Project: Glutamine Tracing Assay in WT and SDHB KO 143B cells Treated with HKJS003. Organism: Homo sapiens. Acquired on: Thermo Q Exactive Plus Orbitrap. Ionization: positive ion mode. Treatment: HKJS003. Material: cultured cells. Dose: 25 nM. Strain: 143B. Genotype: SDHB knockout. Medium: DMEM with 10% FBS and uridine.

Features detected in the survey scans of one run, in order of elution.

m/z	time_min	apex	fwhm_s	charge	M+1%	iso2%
98.097	0.07	2.6e5	9	-	-	-
128.144	0.07	1.8e5	13	-	-	-
126.128	0.10	1.6e5	9	-	-	-
124.112	0.10	7.9e4	10	-	-	-
109.102	0.10	7.3e4	15	-	-	-
112.112	0.10	7.1e4	19	-	-	-
135.117	0.10	2.5e4	7	-	-	-
206.191	0.10	2.2e4	12	-	-	-
123.092	0.17	2.1e4	15	-	-	-
81.045	0.20	2.0e5	6	-	-	-
305.269	0.24	2.4e4	35	-	-	-
214.099	0.24	1.7e4	13	-	-	-
134.118	0.27	2.1e4	9	-	-	-
200.201	0.29	2.1e4	13	-	-	-
412.190	0.29	2.1e4	13	-	-	-
187.108	0.29	2.0e4	9	-	-	-
232.191	0.32	3.8e4	72	-	-	-
259.190	0.32	1.8e4	19	-	-	-
130.154	0.34	7.7e4	25	-	-	-
107.071	0.34	2.5e4	32	-	-	-
205.086	0.34	2.2e4	20	-	-	-
196.126	0.34	1.8e4	12	-	-	-
112.095	0.37	2.5e4	47	-	-	-
126.078	0.37	2.2e4	12	-	-	-
182.191	0.37	1.9e4	13	-	-	-
110.097	0.37	1.8e4	15	-	-	-
138.055	0.39	2.2e4	34	-	-	-
182.118	0.39	2.1e4	48	-	-	-
150.103	0.39	1.8e4	7	-	-	-
496.421	0.44	2.4e4	32	-	-	-
203.184	0.46	2.4e4	31	-	-	-
235.081	0.46	2.0e4	18	-	-	-
208.133	0.46	1.8e4	13	-	-	-
127.073	0.49	1.8e4	28	-	-	-
143.040	0.49	1.8e4	18	-	-	-
200.165	0.51	2.0e4	15	-	-	-
136.062	0.54	3.6e5	18	-	-	-
72.081	0.54	2.5e5	41	-	-	-
105.045	0.54	8.1e4	9	-	-	-
586.466	0.54	2.6e4	15	-	-	-
207.070	0.54	2.2e4	29	-	-	-
476.325	0.54	2.0e4	18	-	-	-
149.082	0.54	1.8e4	10	-	-	-
251.201	0.56	2.5e4	59	-	-	-
81.070	0.56	2.2e4	26	-	-	-
186.149	0.56	2.2e4	23	-	-	-
220.206	0.56	1.9e4	19	-	-	-
256.264	0.56	1.8e4	29	-	-	-
170.154	0.59	2.0e4	13	-	-	-
275.258	0.59	2.0e4	16	-	-	-
150.078	0.61	2.9e4	31	-	-	-
216.160	0.61	1.9e4	15	-	-	-
168.069	0.63	8.8e4	6	-	-	-
257.150	0.63	2.8e4	28	-	-	-
89.073	0.63	2.4e4	22	-	-	-
156.042	0.63	2.4e4	12	-	-	-
104.071	0.66	2.8e5	16	-	-	-
105.045	0.66	8.3e4	7	-	-	-
133.099	0.66	3.2e4	23	-	-	-
81.045	0.68	2.0e5	29	-	-	-
130.154	0.68	9.7e4	20	-	-	-
152.071	0.68	3.0e4	88	-	-	-
686.202	0.68	2.5e4	29	-	-	-
387.137	0.68	1.9e4	19	-	-	-
139.123	0.71	2.4e5	16	-	-	-
228.123	0.71	2.7e4	9	-	-	-
217.162	0.71	2.4e4	35	-	-	-
405.200	0.71	1.9e4	34	-	-	-
308.280	0.71	1.9e4	10	-	-	-
123.081	0.73	2.6e4	92	-	-	-
100.040	0.73	2.5e4	45	-	-	-
124.059	0.73	2.3e4	42	-	-	-
167.082	0.73	2.1e4	13	-	-	-
143.154	0.73	2.0e4	16	-	-	-
126.078	0.73	1.8e4	13	-	-	-
222.112	0.76	3.1e4	26	-	-	-
235.181	0.76	2.8e4	35	-	-	-
159.100	0.76	2.6e4	10	-	-	-
115.095	0.76	2.0e4	15	-	-	-
200.201	0.76	2.0e4	42	-	-	-
104.071	0.78	2.8e5	6	-	-	-
118.082	0.78	5.0e4	51	-	-	-
155.093	0.78	2.4e4	29	-	-	-
198.185	0.78	2.0e4	31	-	-	-
130.154	0.81	1.3e5	16	-	-	-
158.986	0.81	3.2e4	64	-	-	-
139.018	0.81	3.0e4	88	-	-	-
272.259	0.81	3.0e4	44	-	-	-
94.046	0.81	2.5e4	20	-	-	-
208.063	0.81	2.0e4	37	-	-	-
194.154	0.81	2.0e4	10	-	-	-
269.248	0.83	2.2e4	10	-	-	-
285.200	0.83	2.2e4	9	-	-	-
226.180	0.83	2.2e4	28	-	-	-
459.326	0.83	2.2e4	23	-	-	-
394.210	0.83	2.0e4	22	-	-	-
175.131	0.83	1.9e4	13	-	-	-
124.112	0.83	1.8e4	10	-	-	-
131.978	0.85	2.6e4	45	-	-	-
141.066	0.85	2.2e4	10	-	-	-
